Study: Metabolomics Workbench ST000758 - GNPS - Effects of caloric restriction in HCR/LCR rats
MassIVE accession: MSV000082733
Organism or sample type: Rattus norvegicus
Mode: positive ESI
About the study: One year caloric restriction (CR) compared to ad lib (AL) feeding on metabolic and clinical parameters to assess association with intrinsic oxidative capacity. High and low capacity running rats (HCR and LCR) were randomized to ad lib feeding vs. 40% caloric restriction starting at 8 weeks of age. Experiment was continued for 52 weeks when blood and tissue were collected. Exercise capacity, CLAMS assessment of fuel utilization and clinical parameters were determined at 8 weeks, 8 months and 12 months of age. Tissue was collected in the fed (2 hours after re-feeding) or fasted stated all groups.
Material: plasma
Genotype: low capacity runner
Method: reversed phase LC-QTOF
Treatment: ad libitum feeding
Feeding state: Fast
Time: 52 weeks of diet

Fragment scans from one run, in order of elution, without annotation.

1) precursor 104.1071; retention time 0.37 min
104.1034;1.000
60.0804;0.601
58.0648;0.465
59.0718;0.045

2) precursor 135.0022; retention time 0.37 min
135.0032;1.000
73.0649;0.167
98.9747;0.032

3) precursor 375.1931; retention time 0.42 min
112.8957;1.000
292.8759;0.659
276.9011;0.411
357.2042;0.289
136.9413;0.183
234.9154;0.068
277.0613;0.060
315.0974;0.057
277.0108;0.054
315.0657;0.051

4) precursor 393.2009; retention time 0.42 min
393.1987;1.000
294.8754;0.346
114.8934;0.280
294.9298;0.174
136.9407;0.163
112.8964;0.101
295.0165;0.079
212.9711;0.069
292.8758;0.048
294.9775;0.034

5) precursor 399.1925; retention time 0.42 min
136.9406;1.000
300.9470;0.569
218.9439;0.565
316.9213;0.328
399.1923;0.247
234.9162;0.167
202.9708;0.040

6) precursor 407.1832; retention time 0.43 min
407.1831;1.000
308.8491;0.187
112.8962;0.108
210.8728;0.055
136.9400;0.055
226.9870;0.048
234.9165;0.016
249.0371;0.014
218.9404;0.013
353.2478;0.012

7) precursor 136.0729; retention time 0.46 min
136.0737;1.000
65.0452;0.114
91.0513;0.107
109.0130;0.086
99.9801;0.060
93.0595;0.057
119.0623;0.049
92.0486;0.043

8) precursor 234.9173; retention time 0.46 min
136.9409;1.000
234.9170;0.151

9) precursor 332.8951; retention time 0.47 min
136.9402;1.000
234.9183;0.852
332.8948;0.229
251.0860;0.130
315.2104;0.125
241.0871;0.061
316.1060;0.056
273.1904;0.052
271.1011;0.052
255.2055;0.050

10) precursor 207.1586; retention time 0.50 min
73.0665;1.000
207.1552;0.711
131.1091;0.312
189.1351;0.227
59.0522;0.207
59.0661;0.080
161.1300;0.056
57.0333;0.050
99.0790;0.044
175.1313;0.044

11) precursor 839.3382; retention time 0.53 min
453.1689;1.000
425.1374;0.491
839.3372;0.162

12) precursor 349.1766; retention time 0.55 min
349.1815;1.000
331.2121;0.197
296.2312;0.083
287.0778;0.081
122.9281;0.080
131.0892;0.064
332.0117;0.058
122.9656;0.049
187.1122;0.044
332.2265;0.044

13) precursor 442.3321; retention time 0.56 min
425.3139;1.000
442.3384;0.958
175.1331;0.168
233.1728;0.120
59.0506;0.091
59.0563;0.088
117.0918;0.083
57.0398;0.073
351.1809;0.064
424.1923;0.047

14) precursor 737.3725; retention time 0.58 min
425.1375;1.000
453.1695;0.603
737.3807;0.207
437.2026;0.152
437.1841;0.101
323.2236;0.064
433.2417;0.045
454.1716;0.042

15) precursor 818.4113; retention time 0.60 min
415.2115;1.000
432.2383;0.472
387.1798;0.237
818.4104;0.200
404.2057;0.143
119.0857;0.109
281.1387;0.057

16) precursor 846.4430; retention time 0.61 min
415.2108;1.000
432.2373;0.423
846.4402;0.157
119.0860;0.128
281.1386;0.103
135.0807;0.044

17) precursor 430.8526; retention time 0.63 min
133.0644;1.000
297.1265;0.725
119.0870;0.380
117.0706;0.274
415.2100;0.182
151.0731;0.146
279.1243;0.099
81.0327;0.054

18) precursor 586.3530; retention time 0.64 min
568.3363;1.000
586.3474;0.595
184.0729;0.177
550.3329;0.054

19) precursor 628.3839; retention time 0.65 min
611.1563;1.000
214.1794;0.580
555.0926;0.240
628.3837;0.177
154.1218;0.096
422.9991;0.049
415.2190;0.041

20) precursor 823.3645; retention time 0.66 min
437.1935;1.000
823.3747;0.290
409.1638;0.132
453.1675;0.105

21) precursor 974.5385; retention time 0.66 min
542.3235;1.000
560.3359;0.950
974.5442;0.154

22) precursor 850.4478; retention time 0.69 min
417.2166;1.000
416.2146;0.791
418.2188;0.722
850.4493;0.662
434.2435;0.490
415.2083;0.445
433.2400;0.371
435.2458;0.370
419.2247;0.330
436.2550;0.239

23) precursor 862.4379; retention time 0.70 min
415.2110;1.000
432.2374;0.453
431.2076;0.355
297.1327;0.224
862.4354;0.222
437.1937;0.185
448.2297;0.160
119.0851;0.136
448.1833;0.131
416.2163;0.072

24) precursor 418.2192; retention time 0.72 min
418.2205;1.000
120.0885;0.613
119.0854;0.600
121.0917;0.156
133.0641;0.092
249.1129;0.075
267.1210;0.072
135.0787;0.071
401.2109;0.062
358.2528;0.056

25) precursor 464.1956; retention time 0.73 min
447.1695;1.000
447.2053;0.730
391.1089;0.476
353.1868;0.120
464.1903;0.107
335.0480;0.102

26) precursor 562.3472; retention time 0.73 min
544.3361;1.000
562.3474;0.905
184.0732;0.292
415.2101;0.068
526.3365;0.054
104.1059;0.046

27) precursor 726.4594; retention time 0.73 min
415.2119;1.000
432.2372;0.351
119.0852;0.129
281.1367;0.068
726.4528;0.061
295.2262;0.054
135.0796;0.042

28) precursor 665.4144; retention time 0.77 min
251.2110;1.000
416.2234;0.697
343.2200;0.550
344.2283;0.488
437.1880;0.412
251.1816;0.369
234.1844;0.362
250.1880;0.291
345.2385;0.244
455.1577;0.224

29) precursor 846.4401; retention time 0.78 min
415.2116;1.000
432.2386;0.284
846.4440;0.109
119.0857;0.096
281.1388;0.068

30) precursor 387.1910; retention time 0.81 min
331.1317;1.000
387.1948;1.000
370.1853;0.909
314.1238;0.709
175.0157;0.386
313.1211;0.189
275.0686;0.088
83.0505;0.077
257.0574;0.057
231.0794;0.056

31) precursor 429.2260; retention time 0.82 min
429.2292;1.000
119.0846;0.590
313.1208;0.421
133.1014;0.391
369.1837;0.342
309.1776;0.104
257.0579;0.091
383.3315;0.079
411.2957;0.046
83.0522;0.041

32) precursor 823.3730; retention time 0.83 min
437.1945;1.000
823.3820;0.506
409.1750;0.278
455.1702;0.153
453.1690;0.068
454.1714;0.062

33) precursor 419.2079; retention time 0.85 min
341.1794;1.000
359.1910;0.633
402.2056;0.079
377.1991;0.044

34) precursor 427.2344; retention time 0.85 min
427.2373;1.000
59.0630;0.371
349.2010;0.130
410.3170;0.085
374.2912;0.036
133.0845;0.032
119.0876;0.020
409.3002;0.019
177.1156;0.019

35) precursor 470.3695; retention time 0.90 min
470.3730;1.000
453.3426;0.449
327.1997;0.233
102.1279;0.134
133.0859;0.109
177.1126;0.072
89.0618;0.065
417.3422;0.043
259.2286;0.041
184.0742;0.031

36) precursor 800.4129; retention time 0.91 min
415.2120;1.000
369.1825;0.493
432.2386;0.380
800.4164;0.317
386.2079;0.262
119.0866;0.104
453.1689;0.094
454.1682;0.092
399.1940;0.089
313.1198;0.074

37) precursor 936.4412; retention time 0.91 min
415.2124;1.000
616.1765;0.719
936.4353;0.698
449.1486;0.503
432.2395;0.268
522.2408;0.205
281.1366;0.084
119.0857;0.080
505.2112;0.076
393.0869;0.068

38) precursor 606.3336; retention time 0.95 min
606.3279;1.000
102.1276;0.273
589.2650;0.215
571.2593;0.118
546.1166;0.052
438.1762;0.046
589.3190;0.040
546.1611;0.039
490.1154;0.037
147.0893;0.027

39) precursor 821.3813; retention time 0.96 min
437.1908;1.000
407.1810;0.957
821.3796;0.622
453.1654;0.450
423.1538;0.127
523.2482;0.092
479.2332;0.070
449.1499;0.068
450.1498;0.053
407.1275;0.042

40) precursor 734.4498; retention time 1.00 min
616.1752;1.000
674.2181;0.347
230.2478;0.229
405.1620;0.178
674.1783;0.178
366.1402;0.156
632.1649;0.089
638.1569;0.086
184.0729;0.071
349.0965;0.054

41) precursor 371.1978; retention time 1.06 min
59.0625;1.000
371.1982;0.706
315.1334;0.364
268.2628;0.229
175.0142;0.182
353.2492;0.173
157.0986;0.087
185.1285;0.059
259.0659;0.058
119.0844;0.049

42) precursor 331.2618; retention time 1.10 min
314.1481;1.000
149.0238;0.918
331.2629;0.871
91.0548;0.762
150.0266;0.676
206.0895;0.365
92.0588;0.357
205.0854;0.256
313.2468;0.087
240.0738;0.076

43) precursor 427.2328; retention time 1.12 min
427.2389;1.000
59.0636;0.214
409.2883;0.054
119.0894;0.029
88.1127;0.028
329.1121;0.024

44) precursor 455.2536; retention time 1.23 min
455.2530;1.000
59.0634;0.480
395.2443;0.087
119.0865;0.084
438.3299;0.069
184.0712;0.045
165.0882;0.028

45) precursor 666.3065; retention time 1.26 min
666.3035;1.000
606.2784;0.386
367.1920;0.155
550.2563;0.111
503.1785;0.081
184.0749;0.059
520.3350;0.039
104.1078;0.035
423.2127;0.033
547.2045;0.033

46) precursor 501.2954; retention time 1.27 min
501.2976;1.000
59.0617;0.333
484.2659;0.096
319.1954;0.020

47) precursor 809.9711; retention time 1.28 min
809.9749;1.000
520.3414;0.162
582.2999;0.137
566.3158;0.135
479.1842;0.093
337.2688;0.078
526.3439;0.065
443.2123;0.060
104.1071;0.014

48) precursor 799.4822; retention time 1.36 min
799.4814;1.000
539.8107;0.054
104.1070;0.043
455.1898;0.040
539.3146;0.036
520.3414;0.021
502.3287;0.020
521.3417;0.015
544.3527;0.014
184.0762;0.012

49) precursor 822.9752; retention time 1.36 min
822.9785;1.000
104.1078;0.048
551.3107;0.043
520.3447;0.033
563.3137;0.021
820.3333;0.020
526.3245;0.014
544.3347;0.013
479.1780;0.008
637.3866;0.007

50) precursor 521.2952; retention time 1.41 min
184.0736;1.000
503.3331;0.548
185.0766;0.307
104.1081;0.245
105.1109;0.064
125.0002;0.063
519.6731;0.058
338.2777;0.047
86.0976;0.042

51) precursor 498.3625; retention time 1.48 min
184.0729;1.000
185.0757;0.461
186.0773;0.345
480.3326;0.113

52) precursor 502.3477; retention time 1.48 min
502.3496;1.000
443.2721;0.237
485.3445;0.134
313.2721;0.133
359.2051;0.051
319.2807;0.040
291.2314;0.023
131.0092;0.016
133.0862;0.014
165.0912;0.012

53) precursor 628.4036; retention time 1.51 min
570.3514;1.000
628.4082;0.142
184.0730;0.108
552.3448;0.103
496.3365;0.068

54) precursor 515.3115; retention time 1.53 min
515.3138;1.000
104.1071;0.113
478.3299;0.101
485.7775;0.052
313.2742;0.048
240.1006;0.037
478.2581;0.028
162.9462;0.021
431.1835;0.020
419.1908;0.013

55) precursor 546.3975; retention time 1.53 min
184.0733;1.000
528.3439;0.382
104.1077;0.189
529.3737;0.072
124.9999;0.048

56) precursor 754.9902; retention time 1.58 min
754.9922;1.000
518.3204;0.869
496.3388;0.744
459.2488;0.190
478.3290;0.114
184.0726;0.096
104.1083;0.071

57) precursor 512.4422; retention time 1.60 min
327.2015;1.000
133.0861;0.228
495.3906;0.204
89.0605;0.120
177.1123;0.113
283.1740;0.041

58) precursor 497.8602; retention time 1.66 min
184.0739;1.000
479.3332;0.408
185.0768;0.305
104.1083;0.222
125.0002;0.102
105.1114;0.066
314.2773;0.061
86.0980;0.059

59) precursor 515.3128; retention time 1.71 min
515.3132;1.000
478.3290;0.144
104.1071;0.111
485.7761;0.060
313.2734;0.041
431.1846;0.028
478.2578;0.024
240.1018;0.018
162.9451;0.018
419.1827;0.016

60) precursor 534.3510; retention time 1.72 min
534.3484;1.000
475.2214;0.782
104.1075;0.290
184.0720;0.125
516.3464;0.061
478.2613;0.044
86.0971;0.033
